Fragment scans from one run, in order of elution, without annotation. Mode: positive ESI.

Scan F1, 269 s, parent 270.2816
(79.062 14)
(83.091 10)
(84.088 13)
(95.096 16)
(96.050 7)
(107.057 7)
(116.977 7)
(131.006 8)
(172.092 7)
(270.282 100)

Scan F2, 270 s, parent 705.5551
(81.078 2)
(86.103 24)
(95.092 3)
(104.113 3)
(125.005 22)
(184.077 100)
(185.081 9)
(705.556 3)

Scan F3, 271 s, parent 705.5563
(86.103 25)
(104.113 4)
(125.005 22)
(184.077 100)
(185.081 6)

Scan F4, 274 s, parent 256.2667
(83.093 4)
(88.083 18)
(109.111 9)
(130.098 5)
(148.951 4)
(157.046 7)
(168.074 4)
(177.122 6)
(198.023 4)
(256.266 100)

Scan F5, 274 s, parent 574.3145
(79.062 36)
(81.078 58)
(88.046 81)
(91.061 20)
(93.077 30)
(98.990 100)
(105.076 19)
(117.077 16)
(119.092 34)
(389.306 55)

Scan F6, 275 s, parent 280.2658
(79.061 100)
(81.077 41)
(83.091 43)
(91.061 32)
(93.076 60)
(95.092 82)
(97.108 41)
(109.109 31)
(121.106 30)
(247.239 31)

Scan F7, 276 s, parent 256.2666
(83.092 11)
(85.078 7)
(85.107 6)
(116.118 7)
(129.984 6)
(130.062 8)
(173.081 6)
(200.202 7)
(228.902 6)
(256.265 100)

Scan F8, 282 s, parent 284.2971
(81.075 12)
(83.093 25)
(84.088 11)
(93.078 13)
(95.097 6)
(97.109 9)
(107.089 8)
(240.274 7)
(266.264 6)
(284.297 100)

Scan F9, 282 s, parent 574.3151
(79.062 32)
(81.078 19)
(88.046 55)
(91.061 51)
(93.077 30)
(95.092 25)
(98.991 100)
(105.076 49)
(117.076 15)
(389.307 19)

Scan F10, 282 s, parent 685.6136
(81.077 3)
(86.103 30)
(93.076 3)
(95.092 4)
(104.112 6)
(107.090 3)
(121.107 3)
(125.006 28)
(184.077 100)
(185.082 4)

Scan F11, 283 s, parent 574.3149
(79.061 28)
(81.077 28)
(88.047 63)
(91.061 49)
(93.076 22)
(95.093 23)
(98.990 100)
(105.076 16)
(119.093 34)
(389.306 30)

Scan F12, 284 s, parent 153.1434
(83.064 8)
(96.087 22)
(106.020 9)
(110.104 6)
(111.096 16)
(135.034 6)
(153.143 100)

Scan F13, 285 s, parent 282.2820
(79.062 22)
(81.078 31)
(83.093 51)
(86.068 23)
(93.077 18)
(95.093 26)
(97.071 20)
(97.109 25)
(107.094 22)
(282.284 100)

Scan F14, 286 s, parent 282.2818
(79.061 40)
(81.076 91)
(83.094 100)
(84.089 44)
(86.068 33)
(93.076 37)
(95.092 37)
(97.107 32)
(107.092 35)
(282.281 66)

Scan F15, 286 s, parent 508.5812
(79.061 2)
(81.076 3)
(98.990 6)
(104.112 2)
(121.109 1)
(242.289 2)
(256.309 2)
(270.314 3)
(337.275 11)
(508.584 100)

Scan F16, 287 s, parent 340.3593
(83.091 7)
(88.082 43)
(93.077 7)
(98.990 13)
(125.005 8)
(171.152 6)
(184.075 7)
(197.016 7)
(338.349 22)
(340.358 100)

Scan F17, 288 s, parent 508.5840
(79.062 4)
(91.062 3)
(95.091 4)
(98.991 9)
(184.077 2)
(256.303 3)
(270.320 3)
(337.280 13)
(339.298 4)
(508.583 100)

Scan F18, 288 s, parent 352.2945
(82.072 16)
(83.093 7)
(86.104 27)
(91.063 6)
(96.089 16)
(98.991 27)
(110.102 11)
(125.005 58)
(184.077 100)
(264.271 57)

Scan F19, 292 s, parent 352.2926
(79.063 7)
(82.073 22)
(83.074 6)
(86.103 43)
(98.991 11)
(125.005 37)
(143.015 7)
(184.076 100)
(264.269 54)
(265.275 13)

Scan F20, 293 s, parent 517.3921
(195.000 31)
(197.015 85)
(198.995 51)
(213.010 100)
(214.990 53)
(217.003 24)
(229.005 93)
(233.000 41)
(247.014 72)
(517.391 31)

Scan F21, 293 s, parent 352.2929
(82.073 10)
(86.103 30)
(95.093 8)
(96.087 7)
(104.111 6)
(125.005 43)
(184.078 100)
(185.082 7)
(249.230 7)
(264.272 39)

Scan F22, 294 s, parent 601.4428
(81.081 17)
(95.093 14)
(98.992 20)
(197.018 14)
(198.993 14)
(213.011 18)
(214.988 25)
(229.004 26)
(232.998 24)
(601.448 100)

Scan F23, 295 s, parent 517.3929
(195.000 31)
(197.015 100)
(198.995 61)
(213.010 91)
(214.989 63)
(217.005 35)
(229.005 97)
(231.020 31)
(232.999 60)
(247.015 72)

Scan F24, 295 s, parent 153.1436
(93.079 9)
(95.058 10)
(96.087 19)
(98.087 7)
(109.081 7)
(110.086 8)
(111.094 17)
(122.033 7)
(138.084 7)
(153.144 100)

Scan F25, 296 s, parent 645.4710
(81.076 14)
(83.093 10)
(93.078 11)
(107.092 10)
(121.104 10)
(293.212 13)
(333.208 15)
(643.288 20)
(643.455 26)
(645.470 100)

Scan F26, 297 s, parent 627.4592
(81.077 11)
(83.094 5)
(109.106 5)
(223.072 6)
(225.046 11)
(299.069 10)
(317.213 23)
(318.217 6)
(373.238 8)
(627.460 100)

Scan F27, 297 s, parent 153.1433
(90.951 7)
(96.087 15)
(98.089 11)
(110.103 4)
(113.921 8)
(125.112 7)
(127.030 12)
(127.043 12)
(129.982 6)
(153.144 100)

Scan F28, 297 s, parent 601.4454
(81.077 20)
(95.091 20)
(197.017 40)
(198.995 25)
(213.011 44)
(214.990 29)
(229.006 45)
(232.997 24)
(247.015 22)
(601.445 100)

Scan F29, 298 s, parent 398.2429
(85.107 6)
(98.994 19)
(105.051 8)
(135.083 9)
(144.060 9)
(205.082 7)
(209.157 8)
(340.364 8)
(353.252 9)
(398.242 100)

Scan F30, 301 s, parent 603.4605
(197.013 29)
(198.994 37)
(213.010 57)
(214.987 18)
(217.004 27)
(229.006 42)
(232.999 22)
(247.013 24)
(601.446 33)
(603.465 100)

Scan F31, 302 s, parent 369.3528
(81.078 100)
(91.061 50)
(93.077 89)
(95.094 48)
(105.078 44)
(107.095 31)
(109.108 33)
(147.123 54)
(161.137 50)
(369.352 47)

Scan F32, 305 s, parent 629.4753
(79.063 4)
(83.090 3)
(93.078 7)
(131.091 3)
(291.193 4)
(317.205 4)
(319.227 3)
(373.234 3)
(627.461 8)
(629.476 100)

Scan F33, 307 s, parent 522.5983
(198.013 33)
(199.012 83)
(200.990 42)
(214.012 36)
(215.006 78)
(216.987 53)
(231.002 77)
(234.997 38)
(249.012 46)
(522.598 100)

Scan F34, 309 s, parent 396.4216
(76.915 8)
(88.084 10)
(102.098 6)
(143.845 7)
(144.131 6)
(144.143 6)
(200.204 10)
(301.068 6)
(377.258 10)
(396.421 100)

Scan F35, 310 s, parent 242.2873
(77.012 13)
(113.022 36)
(129.054 100)
(130.055 16)
(132.035 13)
(145.048 26)
(145.084 12)
(147.043 34)
(223.165 13)
(242.288 72)

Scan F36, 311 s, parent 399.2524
(91.065 40)
(93.076 46)
(157.993 42)
(200.119 54)
(233.163 48)
(244.076 48)
(311.196 68)
(332.300 40)
(397.421 74)
(399.247 100)

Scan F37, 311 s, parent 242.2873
(77.020 12)
(91.032 10)
(95.021 15)
(113.023 37)
(129.053 100)
(131.031 10)
(147.041 16)
(157.067 9)
(223.177 10)
(242.288 59)

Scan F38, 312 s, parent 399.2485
(85.035 83)
(98.990 36)
(108.085 36)
(153.027 35)
(204.058 35)
(299.159 100)
(317.092 47)
(357.155 38)
(397.419 51)
(399.249 84)

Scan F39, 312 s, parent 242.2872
(113.022 47)
(115.018 15)
(129.053 100)
(130.068 11)
(131.033 15)
(145.051 39)
(147.044 52)
(155.050 12)
(223.164 12)
(242.289 64)

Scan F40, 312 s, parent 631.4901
(81.074 8)
(91.061 11)
(95.092 14)
(225.044 14)
(293.214 8)
(299.065 8)
(561.507 7)
(629.096 9)
(629.475 47)
(631.490 100)

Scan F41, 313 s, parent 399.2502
(81.074 23)
(85.028 29)
(89.052 31)
(111.047 19)
(154.013 25)
(172.118 20)
(176.990 26)
(396.414 28)
(397.429 37)
(399.245 100)

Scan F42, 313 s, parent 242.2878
(76.027 10)
(79.031 12)
(85.110 9)
(113.023 26)
(129.053 100)
(131.035 23)
(133.028 13)
(145.047 20)
(223.166 31)
(242.287 42)

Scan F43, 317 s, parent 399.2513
(95.094 100)
(98.993 79)
(167.065 46)
(184.077 57)
(213.939 52)
(229.002 46)
(234.988 62)
(298.130 46)
(396.424 64)
(396.942 57)

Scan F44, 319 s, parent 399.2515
(98.994 75)
(120.971 53)
(179.010 86)
(231.921 65)
(256.136 47)
(272.979 53)
(298.044 51)
(372.141 55)
(397.421 100)
(399.247 92)

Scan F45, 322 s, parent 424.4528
(102.099 6)
(173.179 4)
(200.204 11)
(201.212 5)
(228.239 4)
(229.242 4)
(256.270 7)
(340.372 3)
(422.256 3)
(424.455 100)

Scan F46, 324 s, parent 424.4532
(83.087 8)
(85.109 8)
(88.082 13)
(97.109 9)
(116.113 8)
(172.173 8)
(200.204 15)
(256.268 10)
(261.948 5)
(424.453 100)

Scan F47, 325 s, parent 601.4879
(194.999 46)
(197.018 100)
(198.996 56)
(213.009 70)
(214.990 59)
(229.007 83)
(231.020 54)
(233.001 65)
(247.013 52)
(601.485 54)

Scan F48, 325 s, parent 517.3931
(194.999 31)
(197.015 97)
(198.015 21)
(198.995 68)
(213.010 100)
(214.992 43)
(217.003 32)
(229.005 85)
(233.000 31)
(247.015 59)

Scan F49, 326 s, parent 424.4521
(88.082 20)
(96.111 5)
(140.990 5)
(172.173 11)
(184.179 6)
(200.209 13)
(209.139 6)
(228.235 18)
(422.238 7)
(424.453 100)

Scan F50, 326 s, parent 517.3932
(180.986 20)
(194.998 31)
(197.014 100)
(198.995 55)
(213.010 95)
(214.988 69)
(217.004 26)
(229.005 78)
(232.999 54)
(247.013 59)

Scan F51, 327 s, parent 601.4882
(194.999 33)
(197.015 82)
(198.996 57)
(213.010 100)
(214.989 64)
(217.004 35)
(229.004 68)
(231.018 30)
(247.015 44)
(601.483 38)

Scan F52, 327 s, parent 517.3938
(194.999 38)
(197.015 87)
(198.997 49)
(213.010 100)
(214.988 48)
(217.007 29)
(229.004 76)
(231.015 27)
(233.001 40)
(247.015 80)

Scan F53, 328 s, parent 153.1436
(84.059 5)
(96.087 15)
(97.081 6)
(115.968 5)
(125.024 5)
(125.111 9)
(127.038 2)
(136.084 6)
(153.142 100)

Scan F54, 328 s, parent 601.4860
(197.013 100)
(198.012 25)
(198.995 55)
(213.010 61)
(214.991 31)
(217.005 26)
(229.003 98)
(232.999 48)
(247.015 58)
(601.491 32)

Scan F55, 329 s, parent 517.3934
(194.998 23)
(197.015 100)
(198.995 42)
(213.009 100)
(214.989 50)
(217.003 29)
(229.003 83)
(231.021 35)
(233.000 48)
(247.015 70)

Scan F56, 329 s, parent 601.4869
(194.998 30)
(197.016 100)
(198.995 43)
(213.010 84)
(214.012 23)
(214.991 69)
(229.004 94)
(232.999 45)
(247.014 50)
(601.492 37)

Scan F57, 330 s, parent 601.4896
(194.998 27)
(197.017 100)
(198.995 52)
(213.007 66)
(214.992 49)
(217.003 41)
(229.006 82)
(231.020 26)
(232.999 58)
(247.016 83)

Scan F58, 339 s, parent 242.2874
(85.109 23)
(111.042 16)
(113.022 49)
(127.036 16)
(129.054 94)
(131.035 15)
(145.047 22)
(193.093 12)
(223.164 32)
(242.290 100)

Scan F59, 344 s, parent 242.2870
(97.017 8)
(113.022 24)
(114.024 10)
(129.053 100)
(130.036 10)
(131.034 13)
(131.052 15)
(145.046 29)
(147.038 8)
(242.289 65)

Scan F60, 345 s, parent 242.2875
(80.058 11)
(111.044 16)
(113.025 39)
(114.025 13)
(129.053 100)
(133.031 19)
(145.051 9)
(147.044 17)
(223.167 15)
(242.289 87)

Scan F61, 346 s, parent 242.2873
(95.011 11)
(95.028 7)
(113.020 37)
(114.025 7)
(129.052 100)
(131.031 12)
(147.041 8)
(223.171 8)
(227.136 9)
(242.288 56)

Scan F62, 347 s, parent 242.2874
(111.045 11)
(113.023 39)
(115.018 23)
(129.052 100)
(133.028 10)
(145.033 7)
(147.046 8)
(223.159 13)
(226.148 12)
(242.289 95)

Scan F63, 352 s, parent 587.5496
(87.104 3)
(111.050 2)
(140.082 2)
(147.109 3)
(184.902 3)
(212.120 3)
(356.144 3)
(395.295 2)
(585.429 3)
(587.550 100)

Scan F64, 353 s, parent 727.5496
(81.079 20)
(86.108 20)
(87.051 51)
(95.092 36)
(125.006 33)
(146.986 21)
(184.077 100)
(686.442 18)
(725.522 26)
(727.551 98)

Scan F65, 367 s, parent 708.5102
(86.104 34)
(125.004 31)
(184.077 100)
(185.082 16)
(327.080 22)
(383.142 25)
(439.208 24)
(495.268 36)
(551.327 15)
(607.396 13)

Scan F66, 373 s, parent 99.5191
(74.948 22)
(76.940 7)
(86.007 6)
(88.012 13)
(89.006 10)
(90.953 7)
(92.956 17)
(96.994 7)
(97.018 100)
(98.016 15)

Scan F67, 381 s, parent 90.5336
(78.062 10)
(86.023 17)
(88.010 21)
(88.031 100)
(89.032 17)

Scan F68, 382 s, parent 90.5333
(76.523 100)
(77.021 7)
(79.026 9)
(85.528 66)
(85.607 4)
(87.228 5)
(88.030 21)

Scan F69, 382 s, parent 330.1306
(79.061 26)
(81.080 25)
(95.055 31)
(120.942 20)
(136.937 72)
(154.946 87)
(172.958 78)
(190.966 100)
(228.982 29)
(237.933 22)

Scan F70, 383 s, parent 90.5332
(77.024 29)
(87.015 44)
(88.011 75)
(88.030 100)

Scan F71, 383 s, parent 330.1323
(81.077 15)
(118.926 15)
(121.105 16)
(136.939 25)
(154.948 33)
(172.955 75)
(190.966 100)
(208.947 17)
(210.919 15)
(230.994 15)

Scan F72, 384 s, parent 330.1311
(84.965 12)
(98.983 13)
(136.932 28)
(154.946 39)
(172.955 38)
(190.967 100)
(208.975 14)
(228.909 12)
(228.980 16)
(260.909 14)

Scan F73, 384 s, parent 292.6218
(84.966 25)
(91.062 26)
(136.936 18)
(154.948 52)
(172.958 25)
(190.968 100)
(191.951 15)
(200.032 14)
(228.979 32)
(257.922 15)

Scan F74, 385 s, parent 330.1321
(79.062 33)
(81.078 18)
(119.094 17)
(136.938 22)
(154.945 25)
(172.957 26)
(190.968 100)
(196.946 27)
(228.985 14)
(246.986 17)

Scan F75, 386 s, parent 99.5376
(75.017 22)
(76.942 16)
(77.021 22)
(78.005 17)
(86.024 14)
(87.010 19)
(88.029 46)
(96.016 37)
(97.017 35)
(97.036 100)

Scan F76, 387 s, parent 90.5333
(86.028 61)
(88.012 36)
(88.032 100)

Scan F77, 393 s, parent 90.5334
(79.026 82)
(87.122 48)
(88.020 100)

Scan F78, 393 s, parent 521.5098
(81.078 28)
(88.046 64)
(93.079 32)
(98.990 100)
(155.016 29)
(247.938 51)
(263.237 28)
(337.274 39)
(339.293 78)
(442.276 29)

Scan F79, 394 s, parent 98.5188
(74.948 8)
(75.004 9)
(77.002 7)
(78.008 6)
(79.024 9)
(87.011 19)
(88.014 9)
(90.955 12)
(96.016 100)

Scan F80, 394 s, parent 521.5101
(83.091 25)
(88.044 39)
(95.094 25)
(97.107 19)
(98.991 100)
(184.069 21)
(190.974 20)
(337.276 45)
(339.298 53)
(384.793 20)

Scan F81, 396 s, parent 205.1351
(84.968 100)
(98.997 10)
(102.956 12)
(102.975 15)
(108.964 9)
(120.987 25)
(136.924 10)
(138.983 16)
(146.971 10)
(174.992 9)

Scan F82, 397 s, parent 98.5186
(87.012 68)
(88.029 23)
(90.952 22)
(96.015 100)
(97.018 17)

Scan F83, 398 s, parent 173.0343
(81.001 14)
(97.010 18)
(99.010 39)
(117.022 23)
(122.023 100)
(125.968 23)
(127.004 25)
(131.932 17)
(131.979 20)
(150.020 25)

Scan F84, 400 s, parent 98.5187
(78.008 5)
(79.025 6)
(87.012 100)
(88.012 8)
(90.955 22)
(95.019 6)
(95.040 7)
(96.016 84)

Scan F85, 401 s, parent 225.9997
(102.963 9)
(113.967 16)
(116.977 14)
(136.963 17)
(156.978 18)
(174.991 100)
(176.990 12)
(178.981 11)
(184.973 65)
(192.923 11)

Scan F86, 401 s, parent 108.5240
(78.008 6)
(86.014 26)
(87.012 60)
(95.019 17)
(96.016 100)
(97.016 10)
(97.952 6)
(99.953 15)
(105.021 27)
(106.022 12)

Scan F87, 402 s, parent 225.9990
(107.098 18)
(114.979 15)
(116.979 35)
(118.949 26)
(138.973 16)
(158.996 25)
(174.989 60)
(184.975 100)
(186.960 18)
(202.992 18)

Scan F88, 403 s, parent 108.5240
(86.015 18)
(87.012 60)
(90.954 6)
(93.012 8)
(94.018 6)
(96.016 100)
(97.017 15)
(105.023 5)
(106.022 15)
(106.968 8)

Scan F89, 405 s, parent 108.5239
(77.006 6)
(78.006 12)
(84.010 8)
(87.010 100)
(88.010 8)
(95.019 12)
(96.018 65)
(99.958 8)
(104.025 8)
(105.022 35)

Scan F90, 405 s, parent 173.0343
(79.009 20)
(88.020 18)
(97.012 39)
(99.011 55)
(104.015 30)
(122.024 100)
(125.964 24)
(127.002 14)
(132.009 20)
(150.019 89)

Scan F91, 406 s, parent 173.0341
(79.002 16)
(84.966 40)
(97.014 60)
(102.975 19)
(107.959 31)
(119.960 13)
(122.025 100)
(130.013 17)
(149.945 14)
(157.001 14)

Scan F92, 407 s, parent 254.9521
(168.936 17)
(169.939 34)
(186.939 28)
(194.957 28)
(201.923 16)
(203.942 100)
(204.949 20)
(213.927 28)
(234.956 48)
(252.961 40)

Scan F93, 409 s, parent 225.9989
(90.955 18)
(118.950 34)
(122.973 21)
(131.980 23)
(136.960 32)
(163.944 51)
(174.988 100)
(181.951 15)
(184.976 65)
(203.942 20)

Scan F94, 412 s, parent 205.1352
(84.967 95)
(98.982 12)
(108.967 12)
(125.015 14)
(140.991 12)
(162.004 14)
(174.989 100)
(184.973 12)
(202.980 13)
(205.137 33)

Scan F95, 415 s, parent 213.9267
(84.967 100)
(102.979 25)
(120.986 14)
(148.953 12)
(169.941 16)
(183.914 13)
(186.949 15)
(188.931 12)
(203.940 31)
(204.955 17)

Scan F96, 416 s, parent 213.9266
(84.966 100)
(96.933 8)
(102.977 33)
(120.989 16)
(127.067 8)
(143.992 15)
(149.089 10)
(158.934 8)
(183.915 17)
(206.947 9)

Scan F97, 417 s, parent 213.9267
(84.967 100)
(102.976 15)
(120.985 14)
(125.993 12)
(143.982 7)
(174.975 7)
(175.003 8)
(186.941 11)
(203.942 8)
(204.948 14)

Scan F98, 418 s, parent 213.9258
(84.967 100)
(102.974 25)
(125.995 12)
(167.920 11)
(169.930 13)
(174.994 12)
(188.930 21)
(191.941 14)
(201.926 13)
(203.947 11)

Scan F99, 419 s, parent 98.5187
(82.929 3)
(86.026 8)
(87.012 80)
(90.955 54)
(92.957 5)
(95.020 8)
(96.017 100)
(97.018 12)

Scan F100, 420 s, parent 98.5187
(80.003 8)
(86.014 13)
(87.011 100)
(87.081 9)
(89.940 10)
(90.955 50)
(94.017 8)
(95.988 9)
(96.015 91)
(97.016 9)

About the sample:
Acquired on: impact
Method: aqueous extract, LC-MS positive
Run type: pooled QC
Project: Leishmania major ear infection Apr 2017
Tags: cutaneous leishmaniasis, ear
